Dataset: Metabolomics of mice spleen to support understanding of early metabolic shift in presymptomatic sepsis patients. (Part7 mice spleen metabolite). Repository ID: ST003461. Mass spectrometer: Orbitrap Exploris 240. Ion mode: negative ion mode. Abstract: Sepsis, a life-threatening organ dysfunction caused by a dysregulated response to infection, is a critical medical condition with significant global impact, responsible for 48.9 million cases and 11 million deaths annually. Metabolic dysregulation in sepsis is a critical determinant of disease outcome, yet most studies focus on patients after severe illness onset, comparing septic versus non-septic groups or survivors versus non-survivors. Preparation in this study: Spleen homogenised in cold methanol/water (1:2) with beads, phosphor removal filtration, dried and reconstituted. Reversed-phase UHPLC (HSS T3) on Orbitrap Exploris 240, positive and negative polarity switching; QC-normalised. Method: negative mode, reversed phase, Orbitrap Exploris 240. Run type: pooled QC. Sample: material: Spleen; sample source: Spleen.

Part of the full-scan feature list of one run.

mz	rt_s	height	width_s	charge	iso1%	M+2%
536.309	379	2.0e5	3	-	-	-
274.120	379	1.9e5	3	-	-	-
265.133	379	1.9e5	3	-	-	-
397.068	379	1.8e5	3	-	-	-
345.125	379	1.7e5	3	-	-	-
556.241	379	1.7e5	3	-	-	-
365.131	379	1.5e5	3	-	-	-
546.213	379	1.5e5	3	-	-	-
352.151	379	1.4e5	3	-	-	-
741.403	379	1.4e5	2	-	-	-
689.400	379	1.2e5	3	-	-	-
358.083	379	1.1e5	3	-	-	-
306.146	379	1.1e5	3	-	-	-
571.213	379	1.1e5	3	-	-	-
690.403	379	1.0e5	3	-	-	-
318.044	379	1.0e5	4	-	-	-
359.114	379	9.9e4	3	-	-	-
626.224	379	9.2e4	3	-	-	-
415.220	379	8.5e4	3	-	-	-
203.087	379	8.4e4	3	-	-	-
342.122	379	8.3e4	3	-	-	-
464.982	379	8.1e4	3	-	-	-
333.077	379	8.0e4	3	-	-	-
542.999	379	7.7e4	3	-	-	-
342.058	379	7.7e4	3	-	-	-
403.220	379	7.6e4	2	-	-	-
487.012	379	7.3e4	3	-	-	-
357.214	379	7.2e4	5	-	-	-
556.299	379	7.0e4	3	1	37	-
517.237	379	7.0e4	3	-	-	-
433.045	379	7.0e4	3	-	-	-
627.229	379	7.0e4	2	-	-	-
358.015	379	6.8e4	3	-	-	-
130.087	379	6.7e4	3	-	-	-
434.203	379	6.4e4	2	-	-	-
382.048	379	6.1e4	3	-	-	-
377.027	379	5.8e4	5	-	-	-
287.114	379	5.6e4	3	-	-	-
328.073	380	2.9e5	4	-	-	-
523.314	380	2.7e5	3	-	-	-
576.226	380	2.4e5	3	-	-	-
608.367	380	1.8e5	3	-	-	-
314.134	380	1.2e5	3	-	-	-
387.056	380	1.1e5	4	-	-	-
596.306	380	9.5e4	3	-	-	-
362.054	380	8.7e4	4	-	-	-
480.208	380	7.9e4	3	-	-	-
273.163	380	7.7e4	3	-	-	-
438.073	380	7.1e4	3	-	-	-
727.336	381	3.0e5	3	2	65	-
314.209	381	2.4e5	3	-	-	-
834.401	381	1.9e5	3	2	83	-
560.367	381	1.6e5	2	-	-	-
442.066	381	9.1e4	4	-	-	-
165.019	381	3.4e5	5	1	9	-
121.029	381	1.5e5	5	-	-	-
859.444	381	1.5e5	3	2	107	-
691.817	382	2.5e5	3	2	81	-
505.192	382	2.3e5	3	-	-	-
625.819	382	1.9e5	3	2	69	-
493.303	382	1.6e5	3	-	-	-
427.176	382	1.4e5	3	-	-	-
454.195	382	1.1e5	3	-	-	-
257.913	382	7.0e4	12	-	-	-
328.188	382	6.3e4	4	-	-	-
102.949	383	3.6e5	15	-	-	-
408.063	383	3.5e5	3	-	-	-
398.034	383	2.3e5	3	-	-	-
260.104	383	2.2e5	3	-	-	-
388.005	383	9.1e4	3	-	-	-
259.130	383	8.9e4	3	-	-	-
400.031	383	8.6e4	3	-	-	-
679.823	383	8.4e4	3	2	64	-
691.392	383	7.9e4	3	-	-	-
353.036	383	6.8e4	3	-	-	-
648.301	383	3.1e5	3	2	72	-
331.141	383	2.4e5	3	-	-	-
595.271	383	2.3e5	3	1	27	-
517.255	383	2.2e5	3	1	23	36
755.367	383	2.1e5	3	2	71	-
527.286	383	1.6e5	3	-	-	-
402.178	383	1.5e5	3	-	-	-
481.279	383	1.3e5	3	-	-	-
528.268	383	1.2e5	3	-	-	-
762.429	383	8.1e4	3	-	-	-
485.223	383	7.1e4	3	-	-	-
472.058	383	6.8e4	3	-	-	-
293.114	384	3.7e5	3	-	-	-
364.188	384	2.9e5	3	-	-	-
444.197	384	2.7e5	3	1	21	-
366.180	384	2.1e5	3	-	-	-
346.180	384	1.1e5	3	-	-	-
473.208	384	8.6e4	4	1	26	-
376.209	384	8.4e4	3	-	-	-
401.204	384	7.6e4	3	-	-	-
393.199	384	6.9e4	5	-	-	-
368.177	384	6.7e4	5	-	-	-
478.181	384	5.9e4	3	-	-	-
460.192	384	5.9e4	2	-	-	-
709.859	385	3.9e5	3	2	67	-
261.088	385	2.7e5	3	-	-	-
344.219	385	2.5e5	3	-	-	-
419.042	385	2.2e5	3	-	-	-
772.845	385	1.6e5	3	2	78	-
374.045	385	1.0e5	3	-	-	-
438.037	385	9.6e4	3	-	-	-
342.106	385	9.0e4	2	-	-	-
304.130	385	3.9e5	3	-	-	-
406.050	385	2.5e5	3	-	-	-
690.347	385	2.3e5	3	1	44	-
396.022	385	1.8e5	3	-	-	-
336.106	385	1.7e5	3	-	-	-
375.121	385	1.4e5	3	-	-	-
366.011	385	1.2e5	3	-	-	-
376.040	385	1.2e5	3	-	-	-
540.261	385	7.3e4	3	-	-	-
483.208	386	6.8e4	3	-	-	-
778.459	387	1.5e5	3	1	50	-
651.302	387	1.2e5	3	-	-	-
788.935	387	4.8e5	3	2	98	-
438.073	387	3.7e5	3	1	19	-
715.824	387	2.4e5	3	2	83	-
383.047	387	2.3e5	3	-	-	-
428.045	387	2.2e5	3	-	-	-
393.076	387	2.1e5	3	-	-	-
761.385	387	1.8e5	2	-	-	-
361.138	387	1.6e5	3	-	-	-
300.136	387	1.3e5	3	-	-	-
418.016	387	9.6e4	3	-	-	-
430.041	387	8.0e4	3	-	-	-
461.063	387	6.5e4	3	-	-	-
434.079	387	6.4e4	3	-	-	-
314.209	388	4.2e5	3	1	15	-
330.204	388	3.4e5	3	-	-	-
332.125	388	3.2e5	3	1	21	-
213.964	388	1.6e5	4	-	-	-
428.202	388	1.5e5	3	-	-	-
584.255	388	1.3e5	3	-	-	-
334.178	388	9.6e4	3	-	-	-
419.242	388	9.2e4	2	-	-	-
322.141	389	1.4e5	3	-	-	-
436.134	389	1.2e5	3	-	-	-
427.220	389	9.5e4	3	-	-	-
357.214	389	7.8e4	5	-	-	-
358.118	389	7.7e4	3	-	-	-
550.252	389	7.5e4	10	-	-	-
734.838	389	6.4e4	3	-	-	-
476.168	389	5.6e4	3	-	-	-
388.094	389	4.8e5	3	1	18	-
378.065	389	2.8e5	3	-	-	-
576.344	389	1.9e5	3	-	-	-
368.142	389	1.5e5	3	-	-	-
890.978	389	1.4e5	3	2	114	-
848.417	389	9.6e4	3	2	115	-
348.158	389	9.5e4	5	-	-	-
380.062	389	8.5e4	3	-	-	-
357.164	389	6.9e4	3	-	-	-
571.803	389	6.0e4	3	-	-	-
505.307	390	2.0e5	3	-	-	-
395.161	390	1.4e5	3	-	-	-
396.022	391	3.4e5	5	-	-	-
375.121	391	3.4e5	3	-	-	-
456.295	391	2.5e5	3	-	-	-
419.197	391	2.4e5	3	-	-	-
523.264	391	2.3e5	3	-	-	-
371.266	391	2.0e5	3	-	-	-
398.019	391	1.1e5	3	-	-	-
427.256	391	8.4e4	3	-	-	-
329.115	391	7.7e4	3	-	-	-
784.365	391	7.6e4	3	-	-	-
499.239	391	4.3e5	3	1	23	-
318.110	391	3.2e5	3	-	-	-
421.223	391	2.3e5	3	-	-	-
307.130	391	2.2e5	3	-	-	-
596.313	391	1.9e5	3	-	-	-
448.241	391	1.3e5	3	-	-	-
271.166	391	1.1e5	3	-	-	-
790.885	391	9.3e4	3	1	37	-
300.099	391	9.0e4	3	-	-	-
423.219	391	7.5e4	3	-	-	-
507.319	391	7.3e4	2	-	-	-
431.252	391	6.6e4	3	-	-	-
377.133	392	4.6e5	3	1	19	-
363.065	392	4.6e5	3	1	15	29
626.205	392	4.4e5	3	1	35	-
385.246	392	3.9e5	3	1	16	-
616.177	392	3.6e5	3	1	44	-
300.193	392	3.4e5	3	-	-	-
649.394	392	3.3e5	3	-	-	-
331.128	392	3.0e5	3	-	-	-
353.036	392	2.3e5	3	-	-	-
388.005	392	2.2e5	3	-	-	-
399.273	392	2.2e5	3	-	-	-
580.200	392	2.1e5	3	-	-	-
389.013	392	1.7e5	3	-	-	-
390.002	392	1.5e5	3	-	-	-
404.069	392	1.4e5	3	-	-	-
608.368	392	1.3e5	2	-	-	-
399.115	392	1.3e5	3	-	-	-
362.057	392	1.2e5	3	-	-	-
